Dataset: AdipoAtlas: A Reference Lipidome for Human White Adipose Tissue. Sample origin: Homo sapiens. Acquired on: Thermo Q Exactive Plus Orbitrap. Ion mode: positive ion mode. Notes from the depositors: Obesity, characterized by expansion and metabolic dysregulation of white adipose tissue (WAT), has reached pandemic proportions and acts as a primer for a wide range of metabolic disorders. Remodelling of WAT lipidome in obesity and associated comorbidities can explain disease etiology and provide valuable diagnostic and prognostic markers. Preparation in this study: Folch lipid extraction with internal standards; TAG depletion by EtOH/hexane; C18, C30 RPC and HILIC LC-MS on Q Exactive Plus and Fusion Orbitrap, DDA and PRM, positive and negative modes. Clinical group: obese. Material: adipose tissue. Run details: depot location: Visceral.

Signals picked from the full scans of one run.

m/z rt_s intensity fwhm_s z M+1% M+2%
830.547 63 1.8e6 12 - - -
742.561 63 1.7e6 8 - - -
446.805 63 1.7e6 11 - - -
747.529 63 1.4e6 8 - - -
460.319 63 1.2e6 12 2 47 -
660.489 63 9.2e5 7 1 41 -
462.343 63 8.9e5 12 1 33 -
358.244 63 8.5e5 9 - - -
764.543 63 8.2e5 8 1 43 53
288.253 63 8.1e5 6 - - -
569.542 63 6.4e5 6 - - -
448.327 63 5.2e5 11 - - -
477.329 63 4.8e5 8 - - -
474.291 63 4.2e5 9 - - -
846.615 63 4.1e5 6 - - -
588.323 63 3.4e5 16 - - -
605.551 63 3.2e5 8 - - -
634.445 63 2.3e5 7 - - -
744.567 63 2.2e5 5 - - -
464.228 63 2.2e5 5 - - -
263.201 63 2.1e5 5 - - -
283.149 63 2.0e5 6 - - -
184.108 64 1.5e6 12 1 11 -
461.279 64 5.2e5 7 - - -
402.233 64 4.7e5 16 - - -
447.307 64 4.6e5 14 - - -
236.165 64 2.5e5 6 - - -
872.630 64 2.4e5 6 - - -
448.781 64 2.3e5 8 - - -
758.581 65 3.5e5 6 - - -
437.790 65 2.1e5 7 - - -
151.098 65 1.8e6 2 - - -
656.458 65 3.5e5 12 2 79 -
246.124 65 2.6e5 11 - - -
432.288 65 2.0e5 8 - - -
732.547 66 1.4e6 8 1 44 -
972.735 66 1.3e6 15 1 53 22
874.573 66 1.2e6 12 1 49 -
328.233 66 1.1e6 10 - - -
818.583 66 8.3e5 7 1 46 -
